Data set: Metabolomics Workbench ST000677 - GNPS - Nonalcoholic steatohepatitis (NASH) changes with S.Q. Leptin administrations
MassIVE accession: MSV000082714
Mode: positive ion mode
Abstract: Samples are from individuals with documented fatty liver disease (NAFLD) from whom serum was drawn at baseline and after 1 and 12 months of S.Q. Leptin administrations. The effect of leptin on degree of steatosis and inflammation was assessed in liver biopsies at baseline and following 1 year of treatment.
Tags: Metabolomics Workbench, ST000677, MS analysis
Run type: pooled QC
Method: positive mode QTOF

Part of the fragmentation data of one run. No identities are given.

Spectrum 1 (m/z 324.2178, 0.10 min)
strong (>30%): 324.2150 149.0221 279.1574
medium (5-30%): 205.0846
weak (<5%): 279.1003 307.1854 263.9727 307.2380 289.1577 289.1328 307.1415 121.0333 307.1143 280.8710 115.0791 256.9702 279.0785 306.1516 155.0130 262.9859 88.1115

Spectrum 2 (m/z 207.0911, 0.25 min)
strong (>30%): 151.0285 148.1100 59.0593 192.0876
medium (5-30%): 165.9597 190.0869 172.1021 165.9507 164.9504 95.0825 64.9768 62.9810

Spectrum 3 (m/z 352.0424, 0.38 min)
strong (>30%): 270.0019 187.9971 268.9982 352.0381 186.9947
medium (5-30%): 104.9915 112.8946 115.0323 268.8263 105.9966 141.0074
weak (<5%): 317.1631 270.1146 158.0298 269.8514 268.8409 156.0427 74.0993 335.1945 184.0878 255.1126 253.8479 201.1319 98.9166 236.8806 172.0378

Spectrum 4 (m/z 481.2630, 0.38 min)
strong (>30%): 481.2603 136.9394 316.9211 300.9453 218.9427
medium (5-30%): 234.9165 382.9494 317.1135 398.9247 202.9682 284.9733
weak (<5%): 120.9656 316.9761 383.0385 150.9757 421.0281 152.9782 112.8934 315.9217

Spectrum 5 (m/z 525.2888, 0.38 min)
strong (>30%): 278.8981 360.9619 114.8927 442.9107 262.9247
medium (5-30%): 112.8954 360.9034 442.8900 270.8250 426.9207 278.9547 292.8739 136.9419 294.8778 284.9709 218.9425 443.9146 300.9469 276.8990 442.9624 330.9583 464.9433 344.9795 202.9639 166.9456 345.0459 138.9332 427.0705 260.9292 345.0034 384.9509 262.9732 268.8260 294.8983 180.9645 314.9838

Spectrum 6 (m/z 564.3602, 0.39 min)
strong (>30%): 564.3584 300.9448 302.9431 136.9386
medium (5-30%): 466.9521 547.3318 218.9421 482.9237 465.9531 292.8759 138.9376 294.8725 318.9144 301.9469 284.9697 466.7776 481.9234 112.8944 464.9485 220.9413 400.9159 316.9207 384.9467 399.9225 114.8939 202.9658 236.9097 308.8513 547.3618 137.9432 219.9444 234.9189 268.8286 383.9573 482.7198 270.8307

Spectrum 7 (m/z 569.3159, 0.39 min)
strong (>30%): 569.3101 307.0133
medium (5-30%): 471.0210 292.8745 389.0170 166.9499 112.8964 322.8913 487.0008 291.0450
weak (<5%): 136.9396 486.8945 470.9114 306.9115 404.9922 276.9008 330.9627 114.8950 294.8730 314.9810 300.9512 486.9784 440.9128 404.8856 316.9218 270.8249 471.9079 284.9677 150.9737 218.9434 482.9342 209.0060 294.8579 509.0417 138.9420 426.9212

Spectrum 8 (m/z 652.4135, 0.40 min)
strong (>30%): 292.8774 554.8589 472.8583 456.8849
medium (5-30%): 316.9216 652.4214 136.9389 218.9417 112.8947 276.9025 234.9151 480.9279 570.8324 300.9525 578.8900 307.0150 374.8767 554.7008 398.9179 308.0179 308.8461 332.8986 555.0300 294.8701 488.8251 496.8889 496.9165
weak (<5%): 635.3873 309.0228 390.8457 472.8897 268.8288 414.8975 310.8460 193.9950 375.0031

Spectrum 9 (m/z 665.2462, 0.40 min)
strong (>30%): 665.2541
medium (5-30%): 292.8729 136.9388 566.9574 234.9153 316.9177 482.9240 647.2311 300.9414 332.8907 484.9259 302.9448 566.9257 496.8967 498.8928 218.9408 605.2471 318.9158 564.9364 443.1466 294.8700 315.1385 320.9225 138.9370 402.9170 566.7495 468.7851 500.8890 220.9397 112.8960 567.1757 629.2145 529.2032 464.7942 304.9066 605.2172

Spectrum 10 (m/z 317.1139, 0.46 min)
strong (>30%): 136.9402 218.9425 317.1150
medium (5-30%): 234.9167
weak (<5%): 299.1399

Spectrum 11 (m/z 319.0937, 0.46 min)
strong (>30%): 319.0977
medium (5-30%): 138.9378 136.9396 220.9408 236.9143 218.9432 274.9102
weak (<5%): 234.9167 94.9291 220.8983 221.0330 233.0356 122.9252 160.9043 176.8747 176.9332 192.9040 138.9940 237.0955 137.9443

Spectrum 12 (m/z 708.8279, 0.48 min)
strong (>30%): 425.1377 453.1672
medium (5-30%): 708.8339 512.8788 176.8726 428.1395 610.8835 648.8790 323.1632 316.9245 427.1408 426.1296 323.1274 550.8843 528.9323
weak (<5%): 429.2323 647.1146 323.1146 544.8898 166.9470 426.1514 610.8616 648.8481 611.1592 604.9121 218.9409 409.1473 409.1730 234.9175 180.9690 178.8751 664.9034 136.9397 332.9101

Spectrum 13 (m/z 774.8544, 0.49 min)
strong (>30%): 425.1284 715.2429 712.8970 594.8881 389.1426 712.8383 774.8571 714.7825 712.9536
medium (5-30%): 616.7003 136.9786 534.7798 454.1600 425.1516 730.8942 730.9820 184.0665 166.9588 744.8244 511.1613
weak (<5%): 218.9409 176.8732 160.9017

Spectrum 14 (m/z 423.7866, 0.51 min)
strong (>30%): 389.2684 221.1551 346.0296 389.2983 379.9262 341.1456 407.2787
medium (5-30%): 415.2592 407.3049 343.2552 326.2061 221.1760 129.0755 371.2513 371.2758

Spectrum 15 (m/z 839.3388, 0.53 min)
strong (>30%): 453.1675 425.1365
medium (5-30%): 839.3404

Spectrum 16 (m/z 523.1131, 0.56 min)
strong (>30%): 425.1356
medium (5-30%): 523.1116 455.1602
weak (<5%): 421.9239 441.1477 438.2018 462.9296 463.0992 410.1620 277.0901 137.0731 488.3289 309.1277 423.7807

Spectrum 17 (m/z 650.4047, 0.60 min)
strong (>30%): 650.4043 219.1741
medium (5-30%): 415.2118
weak (<5%): 119.0859 648.3417 203.1457 135.0783 281.1407 432.2346

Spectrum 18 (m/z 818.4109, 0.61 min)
strong (>30%): 415.2114 432.2376 818.4088
medium (5-30%): 387.1805 404.2061 119.0854 281.1353
weak (<5%): 135.0803 267.1223 397.2031 295.1162 105.0700

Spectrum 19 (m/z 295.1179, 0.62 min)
strong (>30%): 133.0639 295.1187 277.2171
medium (5-30%): 127.0457 151.0766 105.0710 149.0221 145.0497 249.2178 161.0921 277.0982 277.1146 179.1409 131.0904 147.1206
weak (<5%): 231.2065 221.1186 162.0964 67.0573 91.0573 249.2340 137.1000 235.1624 204.1116 199.0219 99.0504 165.0980 135.1148 277.1392 117.0836 107.0847 55.0202 93.0683 175.1510 171.1377 69.0373

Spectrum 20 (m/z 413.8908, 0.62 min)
strong (>30%): 397.3279 263.1269 88.1143 354.0366
medium (5-30%): 361.2794 119.0878 69.0702 379.2556

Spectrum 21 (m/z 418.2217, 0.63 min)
strong (>30%): 418.2205 119.0846 120.0883
medium (5-30%): 121.0923
weak (<5%): 135.0824 401.1897 400.2018 136.0833 122.0954 107.0873 401.2123 283.1420 108.0857 137.0866 383.2303 134.0757 249.1168 117.0752 91.0541 383.1793 105.0719 298.1357 383.3248 88.1128 282.1482 259.1674 387.1657 365.2890 183.1031 181.0881 319.2617 106.0746 284.1437 267.1192 116.0563 236.1526

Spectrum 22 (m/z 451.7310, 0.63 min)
strong (>30%): 387.3270 415.3150 416.3343 435.1786 433.3325 417.3201
medium (5-30%): 405.3394 416.3145 434.3297 416.2967 398.3018 295.2087 228.9991
weak (<5%): 242.1943

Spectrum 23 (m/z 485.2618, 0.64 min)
strong (>30%): 485.2590 71.0622
medium (5-30%): 425.1224 450.3476
weak (<5%): 283.1768 219.0374 468.3446 245.0328 467.3579 432.3229 203.0393 145.1026 425.1644 325.0820 99.0918 189.0172 89.0589 284.1912

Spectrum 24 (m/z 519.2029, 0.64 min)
strong (>30%): 437.1922
weak (<5%): 459.1825 459.1626 453.1564 453.1876

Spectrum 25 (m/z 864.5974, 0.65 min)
strong (>30%): 416.2122 432.2334 415.2046 433.2402 453.1629 864.6024 415.2236 434.2416 417.2130 454.1694
medium (5-30%): 297.1301 449.3359 450.1669 437.1863 448.2236 804.3360 417.2329 119.0849 451.1568 450.2383 450.3271 281.1353 120.0856 450.3031 449.2315 298.1316 455.1541 295.1142 437.2140 450.1998 433.1920
weak (<5%): 346.0304 282.1321 438.1893 433.2845 133.0608

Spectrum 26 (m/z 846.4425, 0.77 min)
strong (>30%): 415.2101 432.2368
medium (5-30%): 846.4390 119.0855 281.1381
weak (<5%): 135.0802 397.1996 295.1166 413.8937

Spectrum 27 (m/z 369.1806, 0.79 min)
strong (>30%): 313.1202 369.1827
medium (5-30%): 83.0504 257.0557 175.0154
weak (<5%): 227.0446 352.2776 133.0666 55.0569 147.1155 309.1695 309.1837 334.2469 129.0715 351.3028 57.0713 312.1314

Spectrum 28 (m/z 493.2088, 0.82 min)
strong (>30%): 493.2129 451.1659
medium (5-30%): 395.1008 331.1298 433.1548 387.1927 377.0909
weak (<5%): 175.0155 339.0409 321.0253 369.1841 275.0658 165.0322 437.1506 457.3185 475.3777 231.0755 125.1071 475.1429 227.0445 147.0227 313.1275 181.0258 184.0744 439.3174 475.3337 97.0786 457.3722

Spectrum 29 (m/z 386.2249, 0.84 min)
strong (>30%): 369.1820 313.1194
medium (5-30%): 257.0564 83.0497
weak (<5%): 175.0139 133.0633 227.0458 201.1279 145.1007 173.0952 183.1150 351.1934 173.1305 134.0674

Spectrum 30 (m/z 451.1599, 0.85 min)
strong (>30%): 451.1624
medium (5-30%): 395.1002 331.1293 387.1911 433.1523 377.0922
weak (<5%): 175.0150 434.1808 275.0703 165.0302 339.0411 321.0284 313.1176 147.0200 369.1836 231.0788 181.0237 119.0873 83.0496 391.1624 117.0106
